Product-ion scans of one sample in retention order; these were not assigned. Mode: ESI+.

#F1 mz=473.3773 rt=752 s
strong (>30%): 74.0971 357.1479
medium (5-30%): 57.0706 80.9484
weak (<5%): 147.1570

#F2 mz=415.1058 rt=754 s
strong (>30%): 357.1469
medium (5-30%): 80.9484 82.9455 218.1504 218.1764
weak (<5%): 90.9773 119.8593 155.9075 344.9755 357.1096 357.1981 398.1706

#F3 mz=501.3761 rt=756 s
strong (>30%): 217.0196 501.3791
medium (5-30%): 74.0973 80.9482 82.9452 90.9773 129.9881 303.3193
weak (<5%): 73.8897 339.8620 409.2452

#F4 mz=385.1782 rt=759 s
strong (>30%): 385.1793
medium (5-30%): 80.9044 213.1654 217.7766 217.8027 278.7685 303.3284

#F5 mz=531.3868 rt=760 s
strong (>30%): 531.3868
medium (5-30%): 303.3320
weak (<5%): 59.0420 73.0462 90.9769 156.1572 175.0260 257.9577 281.8196 357.1495

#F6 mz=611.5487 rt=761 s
strong (>30%): 611.5496
medium (5-30%): 78.9704 110.9600 283.2635 284.2664 556.6385

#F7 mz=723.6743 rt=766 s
strong (>30%): 723.6735
medium (5-30%): 129.9875 142.1592 216.9247 217.2684
weak (<5%): 82.9456 244.0332 303.3224 325.7744 395.2498 408.8710

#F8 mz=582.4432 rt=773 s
strong (>30%): 74.0970
medium (5-30%): 57.0707 80.9483 144.1660 151.1569 218.9178 218.9433 486.8498 541.9216 548.4657
weak (<5%): 133.8255

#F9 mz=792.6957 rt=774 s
strong (>30%): 511.4230 513.4393 792.6942
medium (5-30%): 74.0969 226.9516 303.3275
weak (<5%): 80.9485 88.0812 235.2150 540.5056

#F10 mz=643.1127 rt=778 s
strong (>30%): 371.1627
medium (5-30%): 90.9773 217.1789 217.2049 439.1507
weak (<5%): 64.9834 65.0786 158.9633 179.7806 303.3111 303.3444 412.1905 462.0944 599.9197

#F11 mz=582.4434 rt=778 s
strong (>30%): 74.0971 216.9243
medium (5-30%): 303.3322 459.4286

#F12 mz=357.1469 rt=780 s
strong (>30%): 357.1470
medium (5-30%): 217.2303 303.3323
weak (<5%): 55.0373 197.8299 266.9346 330.8764

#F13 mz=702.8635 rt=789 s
strong (>30%): 90.9771 158.9640 226.9517 371.1643
medium (5-30%): 89.0604 129.9881 362.9257 373.1617

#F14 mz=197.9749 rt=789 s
strong (>30%): 62.9824 129.9878 142.1590
medium (5-30%): 85.9982 90.9771 122.0513
weak (<5%): 82.8693

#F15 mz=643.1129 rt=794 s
strong (>30%): 371.1624
medium (5-30%): 80.9482 90.9770 217.9213 439.1482
weak (<5%): 74.0974 110.0127 303.3208 316.0119 333.3932 339.7074 601.3642

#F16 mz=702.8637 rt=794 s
strong (>30%): 90.9771 158.9641 226.9517 371.1627
medium (5-30%): 62.9824 80.9480 89.0601 129.9874 160.1273 294.9399 309.8022 435.4015 435.4794

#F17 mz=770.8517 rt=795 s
strong (>30%): 90.9772 158.9639 226.9518 371.1613
medium (5-30%): 80.9486 129.9878 137.9937 146.9277 220.2759 265.9629 362.9260 387.0372 413.9539

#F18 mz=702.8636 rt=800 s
strong (>30%): 90.9771 158.9640 226.9516
medium (5-30%): 80.9486 129.9878 226.9262 362.9273 371.1614 373.1628
weak (<5%): 128.8839 156.1753 265.9626 299.0612 418.7861 492.5380

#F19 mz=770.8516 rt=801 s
strong (>30%): 90.9773 158.9642 226.9516 371.1628
medium (5-30%): 80.9481 86.0922 129.9878 335.3410 362.9257

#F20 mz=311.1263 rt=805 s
strong (>30%): 142.9386 311.1265
medium (5-30%): 217.7834
weak (<5%): 76.0511 123.0506

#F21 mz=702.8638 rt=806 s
strong (>30%): 90.9772 158.9644 226.9516
medium (5-30%): 129.9878 236.9836 371.1631
weak (<5%): 59.9905 64.9784 74.0975 75.9634 80.9482 200.1415 294.9398

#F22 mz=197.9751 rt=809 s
strong (>30%): 62.9824 129.9877 142.1592
medium (5-30%): 85.9983 90.9773 127.0589
weak (<5%): 121.1527 172.1021 179.0408

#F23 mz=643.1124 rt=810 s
strong (>30%): 371.1628
medium (5-30%): 90.9772 129.9885 291.2423 439.1454 571.7415
weak (<5%): 89.9436 284.8902

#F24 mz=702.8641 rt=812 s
strong (>30%): 90.9772 158.9644 226.9516
medium (5-30%): 80.9485 129.9877 217.2571 226.9758 303.3113 303.3465 371.1620
weak (<5%): 184.9227 217.8320 244.8232 255.2025 294.9408

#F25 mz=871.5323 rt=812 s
strong (>30%): 707.6421
medium (5-30%): 303.3197 709.6527
weak (<5%): 125.9816 297.1400 637.2971 810.0671

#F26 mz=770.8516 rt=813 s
strong (>30%): 90.9772 158.9641 226.9515
medium (5-30%): 74.0970 83.9611 129.9878 218.9420 265.9635 362.9260 371.1649 385.9633

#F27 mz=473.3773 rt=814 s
strong (>30%): 74.0971
medium (5-30%): 218.8901
weak (<5%): 93.8980

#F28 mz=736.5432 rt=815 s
strong (>30%): 74.0970
medium (5-30%): 57.0707 303.3224 439.2024 495.2688 551.3254 607.3934
weak (<5%): 54.0272 171.0762 321.3078 416.4508 431.2803

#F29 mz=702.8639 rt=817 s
strong (>30%): 90.9771 158.9641 226.9515
medium (5-30%): 129.9879 221.9152 371.1630
weak (<5%): 65.9625 74.0973 120.1277 149.0706 294.9451 362.9272 402.4349

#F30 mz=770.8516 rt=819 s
strong (>30%): 90.9771 158.9641 226.9516
medium (5-30%): 129.9878 156.1744 362.9254 371.1626

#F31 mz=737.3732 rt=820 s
strong (>30%): 74.0970 737.3732
medium (5-30%): 617.4227
weak (<5%): 55.9462 75.1003 284.0270 301.0711

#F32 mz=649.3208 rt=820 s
strong (>30%): 649.3229
medium (5-30%): 303.3181 529.3688
weak (<5%): 59.9576 77.0364 90.9773 239.0855

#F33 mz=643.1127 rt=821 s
strong (>30%): 371.1628
medium (5-30%): 74.0971 90.9772 439.1505
weak (<5%): 295.9238

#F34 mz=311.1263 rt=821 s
strong (>30%): 142.9387 311.1264
medium (5-30%): 217.2543 303.3303
weak (<5%): 65.0740 112.1004

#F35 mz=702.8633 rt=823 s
strong (>30%): 90.9771 158.9644 226.9517
medium (5-30%): 74.0968 80.9486 129.9879 197.9757 303.3204 362.9250 367.3730 371.1618 373.1634
weak (<5%): 52.0149 112.9751 400.8129 614.5707 637.3856

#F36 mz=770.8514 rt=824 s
strong (>30%): 90.9772 158.9640 226.9514
medium (5-30%): 129.9874 265.9635 303.3261 362.9282 371.1609
weak (<5%): 241.7538 248.0539

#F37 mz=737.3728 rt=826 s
strong (>30%): 737.3727
medium (5-30%): 74.0970 617.4245
weak (<5%): 73.9522 81.9284 113.8995 158.9655 201.9410

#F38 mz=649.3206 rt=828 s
strong (>30%): 649.3174
medium (5-30%): 94.8725 304.7049 498.5176 529.3682 539.2872

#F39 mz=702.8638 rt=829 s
strong (>30%): 90.9772 158.9641 226.9518
medium (5-30%): 80.9486 129.9877 303.3131 303.3469 371.1638 439.1506
weak (<5%): 69.8966 101.9496 146.9178 166.8660 265.9659 355.1511

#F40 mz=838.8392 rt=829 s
strong (>30%): 90.9770 158.9642 226.9512
medium (5-30%): 85.1051 88.9131 129.9879 249.1423 265.9619 303.3161 362.9254 371.1623

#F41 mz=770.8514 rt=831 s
strong (>30%): 90.9772 158.9642 226.9516
medium (5-30%): 129.9880 177.0435 304.9750 362.9279 371.1614
weak (<5%): 59.9312 114.1099

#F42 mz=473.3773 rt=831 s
strong (>30%): 74.0971
medium (5-30%): 57.0708 219.8866 303.3195

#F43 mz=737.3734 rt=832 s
strong (>30%): 737.3723
medium (5-30%): 74.0972 303.3364 617.4261
weak (<5%): 387.1562 434.1193 708.6185

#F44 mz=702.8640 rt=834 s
strong (>30%): 90.9771 158.9642 226.9517
medium (5-30%): 129.9873 265.9609 371.1647
weak (<5%): 59.9985 74.0970 76.1057 125.0047 161.1176 220.7621 323.3336 375.3881 566.9246

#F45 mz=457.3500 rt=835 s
strong (>30%): 457.3552
medium (5-30%): 73.0290 74.0971 193.7943 266.3061 351.9841

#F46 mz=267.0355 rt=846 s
strong (>30%): 73.0474 91.0579 229.0013
medium (5-30%): 114.0748 115.1274 211.0286 227.0237 251.0040 252.9837 265.0204 267.0345

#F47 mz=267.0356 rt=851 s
strong (>30%): 73.0475 91.0579 229.0017
medium (5-30%): 211.0269 227.0222 247.0123 251.0045 252.9832 265.0202 267.0350
weak (<5%): 61.0112 75.0269 114.0738 209.0121 210.9891 223.0277 225.0426 248.9874 253.0116

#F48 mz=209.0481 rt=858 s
strong (>30%): 125.0823 209.0487
medium (5-30%): 65.0508 111.0675 167.0925 207.0335

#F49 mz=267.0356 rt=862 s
strong (>30%): 73.0475 91.0579 229.0017
medium (5-30%): 211.0273 225.0422 227.0233 247.0123 251.0041 252.9836 265.0198 267.0351
weak (<5%): 61.0113 75.0268 114.0740 210.9901 223.0277 240.9464 248.9892 250.9705

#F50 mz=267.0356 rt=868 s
strong (>30%): 73.0475 91.0579 229.0016
medium (5-30%): 225.0430 227.0217 247.0116 251.0043 252.9836 265.0195 267.0350
weak (<5%): 61.0111 67.9355 114.0737 192.9812 210.9918 211.0269 223.0263 240.9471 248.9896 250.9715

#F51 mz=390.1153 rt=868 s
strong (>30%): 283.0305 285.0456
medium (5-30%): 301.0406
weak (<5%): 62.0276 73.0476 178.2123 266.9998 267.0372 269.0152 285.0103 303.3286

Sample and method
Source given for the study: environmental samples
Instrument: Q Exactive HF
Preparation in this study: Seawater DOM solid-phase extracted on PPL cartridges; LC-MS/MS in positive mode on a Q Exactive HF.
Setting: incubation experiment E2
Extract: PPL solid-phase extraction
Method: LC-MS/MS positive mode, Q Exactive HF
Material: seawater dissolved organic matter
Title: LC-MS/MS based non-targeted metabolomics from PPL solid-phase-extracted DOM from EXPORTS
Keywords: DOM, LC-MS/MS
